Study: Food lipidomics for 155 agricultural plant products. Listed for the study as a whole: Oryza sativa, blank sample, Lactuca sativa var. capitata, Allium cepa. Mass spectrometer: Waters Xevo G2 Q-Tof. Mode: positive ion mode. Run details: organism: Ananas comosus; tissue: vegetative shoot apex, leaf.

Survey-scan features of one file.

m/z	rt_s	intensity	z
785.281	498	5.4e2	-
973.819	498	4.9e2	-
989.669	498	3.7e2	-
1015.858	499	1.3e3	-
1028.874	499	9.3e2	-
613.573	499	7.1e2	1
1067.835	499	6.6e2	-
944.805	499	4.6e2	-
1030.888	499	4.0e2	-
718.526	499	3.5e2	-
690.508	500	8.0e2	-
837.766	500	6.4e2	-
630.562	500	6.0e2	-
1314.058	500	4.9e2	-
919.715	500	1.3e3	1
970.855	500	6.8e2	-
955.848	500	6.3e2	-
715.503	500	3.7e2	-
207.161	500	3.5e2	-
774.713	501	1.1e3	-
183.154	501	5.3e2	-
125.111	501	5.1e2	-
537.434	501	4.7e2	-
1066.833	501	4.3e2	2
758.567	501	4.2e2	-
1028.890	502	7.8e2	-
629.561	502	7.4e2	-
888.774	502	4.8e2	-
392.283	502	4.4e2	-
908.805	502	4.1e2	1
611.552	502	2.2e3	-
149.021	502	8.9e2	-
931.791	502	8.5e2	-
798.752	502	6.5e2	-
171.148	502	4.9e2	-
167.034	502	4.7e2	-
928.837	503	2.2e3	1
644.631	503	1.7e3	1
943.860	503	9.2e2	-
967.833	503	8.3e2	-
938.835	503	5.9e2	-
299.259	503	4.3e2	-
273.260	503	4.3e2	-
929.780	504	2.0e3	-
938.816	504	7.9e2	-
907.796	504	7.2e2	-
945.746	504	4.7e2	-
279.158	504	3.6e2	-
754.664	505	1.4e3	1
756.685	505	7.6e2	-
1041.893	505	6.2e2	-
700.681	505	5.8e2	-
908.782	505	5.5e2	-
907.810	505	4.6e2	-
980.853	505	4.0e2	-
860.755	506	2.2e3	-
928.817	506	1.9e3	-
716.514	506	7.5e2	-
994.842	506	5.9e2	-
1245.365	506	5.9e2	-
1040.879	506	4.9e2	-
129.102	506	4.3e2	-
878.868	506	4.1e2	-
1202.334	506	2.1e3	1
914.812	506	1.1e3	-
936.793	506	9.5e2	-
1243.364	506	4.9e2	-
1044.813	506	3.8e2	1
967.852	507	1.1e3	-
863.773	507	1.1e3	1
953.860	507	9.4e2	-
937.773	507	8.6e2	-
965.849	508	1.2e3	-
978.858	508	1.2e3	-
808.738	508	5.5e2	-
863.797	508	1.1e3	-
1181.002	508	9.4e2	1
1146.898	508	3.7e2	-
149.933	509	9.8e2	-
922.808	509	6.7e2	-
957.831	509	4.5e2	-
964.843	509	1.4e3	-
918.804	509	1.3e3	1
823.776	509	7.6e2	-
775.714	510	1.7e3	1
782.748	510	1.4e3	-
735.718	510	6.5e2	-
870.696	510	5.7e2	-
905.800	510	5.0e2	-
752.742	510	4.1e2	-
149.926	510	3.7e2	-
1143.372	511	5.4e2	1
1142.367	511	3.5e2	-
783.756	512	1.3e3	-
904.819	512	7.9e2	-
976.868	512	4.7e2	-
950.832	512	4.7e2	-
758.556	512	4.1e2	-
991.871	513	1.6e3	-
811.756	513	1.6e3	1
878.813	513	1.3e3	-
170.130	513	1.2e3	-
931.806	513	7.2e2	-
873.590	513	6.1e2	1
949.833	513	4.8e2	-
167.031	513	4.5e2	-
808.744	513	3.9e2	-
392.284	513	3.9e2	-
955.839	513	3.8e2	-
896.708	514	1.1e3	-
190.958	514	8.8e2	-
881.766	514	7.5e2	-
691.509	514	4.7e2	-
951.862	514	3.7e2	-
944.833	515	1.9e3	1
710.671	515	1.4e3	-
991.858	515	1.0e3	-
834.729	515	8.8e2	-
692.519	515	5.8e2	-
906.823	515	3.6e2	-
913.807	516	1.3e3	-
998.895	516	4.9e2	-
199.168	516	4.0e2	-
1016.883	517	1.2e3	-
834.710	517	1.1e3	-
171.150	517	4.2e2	-
1031.899	517	3.6e2	-
957.873	517	1.1e3	-
970.852	517	1.0e3	1
427.378	518	7.9e2	-
409.367	518	6.5e2	-
273.257	519	2.0e3	1
929.830	519	1.6e3	-
290.285	519	1.1e3	-
973.841	519	7.7e2	-
409.383	519	6.4e2	-
904.844	519	5.4e2	-
1030.899	519	5.3e2	-
747.520	519	4.7e2	-
801.551	519	4.0e2	-
865.826	519	3.8e2	-
717.518	519	3.6e2	-
872.579	520	1.4e3	-
824.776	520	8.5e2	-
922.746	520	5.2e2	-
988.861	520	4.9e2	1
1017.892	520	9.9e2	-
986.884	520	6.8e2	-
838.790	520	5.8e2	-
749.514	520	4.6e2	-
301.211	520	4.6e2	-
947.865	520	3.8e2	-
710.681	521	2.1e3	1
750.720	521	1.5e3	-
751.726	521	1.4e3	1
736.694	521	8.9e2	-
708.718	521	5.8e2	-
974.826	521	5.4e2	-
996.879	521	3.9e2	-
477.449	521	7.2e2	-
691.696	521	3.8e2	-
972.865	521	3.8e2	-
796.741	522	4.3e2	-
478.455	522	4.1e2	-
903.809	523	2.2e3	-
967.850	523	1.7e3	-
690.505	523	8.2e2	-
777.728	523	5.8e2	-
905.832	523	5.4e2	-
167.031	523	4.9e2	-
259.241	523	3.8e2	-
149.021	523	1.1e3	-
721.741	523	9.2e2	-
722.745	523	8.0e2	-
713.702	523	6.3e2	-
931.772	523	5.8e2	-
129.103	523	4.7e2	-
987.890	523	4.5e2	1
871.535	524	6.3e2	-
736.704	524	5.2e2	-
822.755	524	4.4e2	-
808.800	524	3.7e2	-
776.732	525	5.3e2	-
392.283	525	5.1e2	-
692.533	525	4.6e2	1
956.881	525	4.2e2	-
840.763	525	3.7e2	-
951.823	525	3.6e2	-
968.846	525	1.5e3	-
149.931	525	9.4e2	-
692.515	525	6.0e2	-
397.380	525	4.4e2	-
998.975	525	3.9e2	-
969.867	525	6.1e2	-
714.507	525	5.8e2	-
427.373	525	4.7e2	-
993.882	526	1.3e3	-
931.857	526	5.8e2	1
950.804	526	5.2e2	-
951.847	526	4.7e2	-
930.834	526	1.9e3	-
994.903	526	1.5e3	1
114.089	526	4.6e2	-
866.809	526	1.7e3	-
188.957	526	9.6e2	-
868.834	526	6.9e2	-
760.587	526	6.2e2	-
959.840	526	4.8e2	-
999.942	526	4.1e2	-
391.284	527	1.6e3	-
865.799	527	1.4e3	-
864.797	527	8.8e2	-
125.105	527	7.5e2	-
867.796	527	6.5e2	-
873.578	527	6.3e2	-
183.149	527	5.6e2	-
965.842	527	4.4e2	-
958.821	527	1.3e3	-
838.793	527	5.7e2	-
1022.877	527	4.6e2	-
1276.359	528	1.6e3	-
955.856	528	1.3e3	-
968.876	528	1.2e3	-
1280.357	528	1.1e3	1
829.728	528	5.6e2	-
872.602	528	5.3e2	-
973.811	528	5.0e2	-
966.812	528	4.2e2	-
936.828	528	3.6e2	-
1069.935	528	3.6e2	-
933.807	529	7.6e2	-
171.148	529	6.4e2	-
957.804	530	1.9e3	-
964.799	530	1.1e3	-
998.962	530	7.2e2	-
920.832	530	6.9e2	-
907.802	530	6.1e2	-
1022.896	530	5.3e2	-
758.557	530	4.5e2	-
391.279	531	1.4e3	-
855.730	531	1.3e3	-
149.931	531	8.8e2	-
980.882	531	7.0e2	-
871.709	531	4.8e2	-
921.840	532	6.5e2	-
111.093	532	6.2e2	-
906.836	532	1.1e3	-
919.843	533	2.0e3	-
915.820	533	1.9e3	1
956.829	533	3.9e2	-
400.412	534	9.1e2	-
1206.826	534	7.5e2	-
1217.377	534	5.5e2	-
942.826	534	5.4e2	-
114.091	534	3.8e2	-
338.343	534	3.8e2	-
673.666	534	1.2e3	-
892.839	534	7.2e2	-
139.121	534	5.2e2	-
714.505	534	4.9e2	-
906.887	534	4.5e2	-
889.793	535	7.9e2	-
947.850	535	7.3e2	-
998.975	535	4.8e2	-
994.877	535	4.7e2	-
177.057	535	4.2e2	-
932.840	536	8.8e2	-
882.751	536	7.7e2	-
992.878	536	7.3e2	-
427.384	536	5.0e2	-
1006.903	536	5.8e2	-
897.710	536	4.8e2	-
998.934	536	4.0e2	-
1000.876	537	6.9e2	-
1001.906	537	4.5e2	-
1032.902	537	4.4e2	-
950.856	537	3.7e2	-
946.862	538	1.3e3	-
840.763	539	1.4e3	1
907.769	539	9.9e2	-
882.766	539	9.0e2	1
811.791	539	8.8e2	-
763.751	539	8.8e2	-
844.771	540	7.9e2	-
810.784	540	9.7e2	-
1018.890	540	8.8e2	1
907.757	540	7.6e2	-
880.810	540	6.4e2	-
953.838	540	5.8e2	-
958.845	540	3.8e2	-
838.784	541	2.0e3	1
190.960	541	8.1e2	-
764.763	541	5.3e2	-
392.277	541	5.2e2	-
125.108	541	4.6e2	-
873.576	541	4.5e2	-
973.874	541	4.4e2	1
118.088	541	4.3e2	-
923.750	541	4.1e2	-
970.872	542	1.3e3	-
716.511	542	5.8e2	-
301.215	542	4.4e2	-
842.766	542	1.5e3	1
932.852	542	6.4e2	-
811.779	542	5.6e2	-
907.779	542	5.5e2	-
982.877	542	3.8e2	-
845.784	542	3.7e2	-
930.839	543	1.9e3	-
693.632	543	9.7e2	-
906.820	543	4.7e2	-
822.742	543	3.7e2	-
395.364	544	4.7e2	-
397.381	544	1.4e3	-
944.831	544	1.3e3	-
149.024	544	1.2e3	-
966.861	544	4.0e2	-
941.824	544	4.5e2	-
358.369	544	4.2e2	-
147.932	544	1.4e3	-
738.708	544	1.2e3	-
167.035	544	4.4e2	-
409.389	544	4.3e2	-
885.562	544	4.1e2	-
935.825	544	4.1e2	-
680.644	544	3.8e2	-
940.822	544	3.6e2	-
692.634	545	2.2e3	-
188.956	545	7.5e2	-
839.795	545	4.0e2	-
933.820	545	3.8e2	-
398.377	545	4.8e2	-
758.587	545	4.8e2	-
850.785	545	4.2e2	-
692.644	545	8.8e2	-
739.717	545	8.5e2	-
944.873	545	7.3e2	-
998.960	545	6.4e2	1
183.145	545	5.6e2	-
810.771	545	4.8e2	-
706.647	545	4.8e2	-
717.519	545	3.9e2	-
892.840	545	3.8e2	-
714.506	546	7.3e2	-
392.287	546	5.3e2	-
128.109	546	4.4e2	-
932.833	546	4.2e2	-
986.858	546	4.0e2	-
1022.899	546	6.7e2	-
129.102	546	5.3e2	-
690.505	547	8.0e2	-
427.375	547	6.1e2	-
853.808	547	4.2e2	-
931.853	547	1.1e3	-
917.879	547	3.6e2	-
171.151	547	7.0e2	-
903.830	547	1.0e3	-
999.974	547	6.1e2	-
956.876	547	5.2e2	1
777.776	547	4.1e2	-
866.815	547	4.0e2	-
954.826	548	5.9e2	-
660.651	548	4.1e2	-
519.549	548	3.8e2	-
391.289	548	1.4e3	-
760.584	548	4.9e2	-
902.809	548	1.7e3	-
738.684	548	1.0e3	-
1350.371	548	8.7e2	-
956.835	548	5.0e2	-
183.145	548	4.9e2	-
427.389	548	4.7e2	-
129.104	548	4.6e2	-
971.869	549	8.6e2	-
934.790	549	4.6e2	-
942.848	549	4.4e2	-
970.852	549	1.4e3	-
1351.355	549	1.3e3	-
170.128	549	1.0e3	-
931.817	549	8.3e2	-
998.956	549	5.6e2	-
714.496	549	4.7e2	1
738.718	549	1.6e3	1
114.091	549	5.8e2	-
392.286	549	4.8e2	-
139.125	549	4.1e2	-
871.570	549	2.2e3	-
931.835	549	1.0e3	-
864.785	549	8.1e2	-
142.122	549	4.4e2	-
692.521	549	4.2e2	-
877.799	549	4.1e2	-
933.791	549	3.6e2	-
892.826	550	1.0e3	-
188.957	550	9.1e2	-
804.753	550	3.7e2	-
301.214	550	6.2e2	-
779.749	550	4.2e2	-
1023.936	550	3.6e2	-
981.885	550	2.2e3	-
